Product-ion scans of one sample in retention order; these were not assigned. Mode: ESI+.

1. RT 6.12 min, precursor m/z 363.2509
193.118:100 194.123:15 203.051:11 211.130:8 245.109:5 227.093:5

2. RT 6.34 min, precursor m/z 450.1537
418.129:100 419.131:30 390.098:25 450.153:21 436.140:13 391.106:5 408.107:5 420.129:4

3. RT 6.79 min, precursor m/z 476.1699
444.144:100 476.170:33 445.147:27 416.112:13 446.150:4

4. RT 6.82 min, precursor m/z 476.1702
444.144:100 445.150:31 476.170:30 416.112:18 429.118:8 417.116:6 446.151:5

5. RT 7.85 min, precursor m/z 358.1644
158.059:100 190.085:39 159.062:17 191.087:5 130.065:5 176.069:4

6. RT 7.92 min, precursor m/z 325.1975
186.221:100 325.196:41 187.225:23

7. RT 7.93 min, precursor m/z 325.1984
186.222:100 107.047:25

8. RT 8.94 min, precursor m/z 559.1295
559.130:100 357.066:22 225.044:14 225.056:14 223.063:14 301.056:13 299.063:12 300.061:10 356.068:10 355.068:9

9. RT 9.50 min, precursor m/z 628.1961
355.069:100 223.062:51 299.061:41 356.071:35 285.009:28 371.100:19 357.069:18 359.025:17 281.051:16 225.042:15

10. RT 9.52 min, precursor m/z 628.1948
355.070:100 223.062:67 299.060:50 285.008:40 356.070:31 225.042:24 359.028:23 281.051:22 357.067:21 371.101:21

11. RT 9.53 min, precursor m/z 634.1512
634.151:100 358.067:39 357.066:37 356.070:29 227.042:19 301.059:15 224.065:14 365.109:14 225.061:13 299.071:11

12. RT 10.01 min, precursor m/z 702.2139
355.069:100 299.060:49 223.062:46 359.027:40 356.069:31 285.009:30 429.087:24 371.099:23 281.051:22 357.066:19

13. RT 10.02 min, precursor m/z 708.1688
708.170:100 357.068:27 358.068:15 356.066:14 301.059:11 223.064:11 299.059:9 287.010:8 300.060:7 355.072:6

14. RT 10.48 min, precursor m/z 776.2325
355.069:100 359.028:35 299.061:33 223.063:33 356.068:29 371.101:28 429.088:20 357.067:20 285.008:19 281.050:16

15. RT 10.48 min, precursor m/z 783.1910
184.072:100 781.187:41 783.186:27 185.075:5 357.069:4

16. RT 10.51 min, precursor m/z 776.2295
355.069:100 299.061:48 359.027:38 223.062:36 356.071:28 429.085:26 371.100:25 357.065:21 285.008:21 300.063:19

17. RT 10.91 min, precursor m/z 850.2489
355.069:100 371.101:36 356.071:33 299.062:31 429.087:26 223.063:25 359.028:24 357.067:19 285.009:16 445.119:13

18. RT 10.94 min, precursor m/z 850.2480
355.069:100 299.061:36 356.070:35 371.100:35 359.028:28 223.062:24 429.089:21 357.067:19 285.008:17 372.102:16

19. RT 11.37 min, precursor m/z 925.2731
355.069:100 371.100:46 356.070:35 429.088:34 359.027:32 299.060:26 357.067:24 223.063:23 445.119:17 372.100:16

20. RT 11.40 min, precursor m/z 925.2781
355.069:100 371.099:42 299.061:32 356.070:31 359.028:31 357.065:25 429.090:22 223.064:18 372.100:14 341.019:14

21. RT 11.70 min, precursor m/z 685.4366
685.434:100 683.444:5

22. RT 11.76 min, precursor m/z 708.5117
607.391:100 551.327:98 663.453:87 495.265:69 608.394:35 664.457:34 552.332:34 496.269:23 439.200:13 609.399:10

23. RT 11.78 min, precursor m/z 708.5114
551.327:100 495.264:81 663.452:71 607.391:70 608.396:39 552.330:38 664.454:35 496.269:28 439.206:16 665.458:8

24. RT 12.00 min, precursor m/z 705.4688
705.467:100 690.461:12 690.802:11 551.326:9 533.327:9 568.866:8 591.368:8 649.415:8 510.330:8 359.205:8

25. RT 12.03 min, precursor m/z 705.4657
705.469:100 423.262:14 649.411:9 475.287:8 591.378:8 533.344:7 691.141:7 481.303:7 607.391:6 495.263:6

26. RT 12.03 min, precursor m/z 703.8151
690.129:100 533.334:79 417.242:64 117.092:62 649.414:61 510.333:45 568.877:45 261.165:39

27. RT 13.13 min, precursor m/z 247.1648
124.085:100 148.085:29 107.060:11 125.088:8 165.112:6

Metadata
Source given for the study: food metagenome
Instrument: maXis
This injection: method: C18 reverse phase UHPLC, ESI positive, Bruker maXis impact HD; extract: ethanol-water (19:1); food category: food_source_plant; setting: solid material, frozen; material: Hard_candy
Project: GFOP - Food - Beverage - Data set 1
